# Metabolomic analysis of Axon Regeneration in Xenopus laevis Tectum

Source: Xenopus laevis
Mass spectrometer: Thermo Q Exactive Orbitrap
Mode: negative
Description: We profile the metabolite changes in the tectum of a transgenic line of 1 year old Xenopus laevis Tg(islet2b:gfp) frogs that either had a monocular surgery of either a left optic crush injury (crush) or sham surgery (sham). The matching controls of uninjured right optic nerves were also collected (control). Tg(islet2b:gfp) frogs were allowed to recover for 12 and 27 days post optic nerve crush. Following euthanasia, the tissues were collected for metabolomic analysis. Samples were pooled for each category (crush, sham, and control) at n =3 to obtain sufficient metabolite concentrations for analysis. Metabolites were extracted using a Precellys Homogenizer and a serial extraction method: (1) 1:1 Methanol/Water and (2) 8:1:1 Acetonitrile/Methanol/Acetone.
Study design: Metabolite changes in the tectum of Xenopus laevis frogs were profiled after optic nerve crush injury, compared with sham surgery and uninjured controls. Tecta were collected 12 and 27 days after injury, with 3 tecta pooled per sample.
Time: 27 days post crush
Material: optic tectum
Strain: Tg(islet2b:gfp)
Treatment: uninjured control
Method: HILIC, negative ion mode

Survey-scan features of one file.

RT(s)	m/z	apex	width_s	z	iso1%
202	384.9358	8.4e3	7	-	-
202	179.8413	7.8e3	7	-	-
202	438.2437	7.6e3	16	-	-
202	335.9988	7.6e3	8	-	-
202	339.2003	7.4e3	13	-	-
202	182.8962	6.9e3	12	-	-
202	179.9023	6.8e3	10	-	-
202	245.7525	6.7e3	10	-	-
202	145.9489	6.5e3	7	-	-
202	264.9348	6.1e3	8	-	-
202	108.9009	5.7e3	9	-	-
202	116.9275	5.7e3	16	-	-
202	308.1716	5.6e3	7	-	-
202	215.1319	5.5e3	17	-	-
202	309.0668	5.4e3	9	-	-
202	387.2311	5.3e3	15	-	-
202	227.1301	5.2e3	18	-	-
202	87.7152	5.1e3	20	-	-
202	157.0635	4.8e3	21	-	-
202	379.1087	4.8e3	10	-	-
202	161.8491	4.6e3	5	-	-
202	300.0008	4.6e3	10	-	-
202	222.8113	4.6e3	10	-	-
202	71.5204	4.5e3	5	-	-
202	261.8133	4.4e3	7	-	-
202	459.1770	4.4e3	9	-	-
202	110.8980	4.4e3	7	-	-
202	87.7102	4.3e3	14	-	-
202	169.8735	4.3e3	14	-	-
202	337.9958	4.1e3	16	-	-
202	130.9290	4.0e3	35	-	-
202	183.9197	4.0e3	8	-	-
202	87.7141	3.9e3	10	-	-
202	90.0086	3.8e3	20	-	-
202	223.0989	3.3e3	17	-	-
202	259.0441	3.0e3	17	-	-
202	309.1017	2.7e3	20	-	-
203	189.8576	4.7e4	6	-	-
203	231.0710	4.2e4	6	-	-
203	259.8165	4.1e4	6	-	-
203	298.0967	3.6e4	7	1	13
203	250.1118	3.4e4	20	-	-
203	228.9940	3.3e4	10	-	-
203	236.0959	3.2e4	12	1	15
203	305.9636	3.1e4	8	-	-
203	158.8460	3.1e4	8	-	-
203	222.0802	3.1e4	12	-	-
203	307.9612	3.0e4	6	-	-
203	206.0126	2.8e4	15	-	-
203	284.0812	2.7e4	8	1	19
203	126.9349	2.4e4	27	-	-
203	270.0655	2.3e4	13	-	-
203	123.9011	2.3e4	7	-	-
203	293.0896	2.1e4	6	-	-
203	140.9119	2.1e4	5	-	-
203	161.8416	2.0e4	7	-	-
203	433.2363	2.0e4	5	1	25
203	167.9310	2.0e4	4	-	-
203	241.7579	1.8e4	20	-	-
203	182.0220	1.8e4	4	-	-
203	135.0191	1.8e4	10	-	-
203	277.1309	1.7e4	12	-	-
203	121.0033	1.7e4	10	-	-
203	249.0995	1.6e4	6	-	-
203	180.8781	1.6e4	4	-	-
203	300.0316	1.6e4	7	-	-
203	191.0000	1.6e4	17	-	-
203	224.8034	1.5e4	17	-	-
203	163.8387	1.5e4	6	-	-
203	231.9317	1.4e4	6	-	-
203	239.7604	1.4e4	7	-	-
203	119.9460	1.4e4	5	-	-
203	151.0254	1.4e4	6	-	-
203	176.8168	1.4e4	16	-	-
203	264.1357	1.4e4	8	-	-
203	115.0026	1.4e4	4	-	-
203	92.9268	1.3e4	7	-	-
203	170.8702	1.3e4	15	-	-
203	287.0782	1.3e4	7	-	-
203	190.8941	1.3e4	6	-	-
203	263.1154	1.2e4	8	-	-
203	135.0302	1.2e4	6	-	-
203	309.9586	1.1e4	7	-	-
203	287.1517	1.1e4	12	-	-
203	302.0287	1.1e4	6	-	-
203	114.0164	1.1e4	6	-	-
203	166.9149	1.0e4	4	-	-
203	224.0773	1.0e4	14	-	-
203	368.0844	1.0e4	10	-	-
203	219.8552	1.0e4	8	-	-
203	272.0625	1.0e4	8	-	-
203	429.1454	9.5e3	6	-	-
203	257.0468	9.4e3	8	-	-
203	288.0882	9.4e3	8	-	-
203	329.1318	9.4e3	8	-	-
203	117.0196	9.3e3	10	-	-
203	789.3841	9.1e3	8	-	-
203	135.0749	9.1e3	6	-	-
203	395.1761	9.0e3	9	-	-
203	88.0028	9.0e3	16	-	-
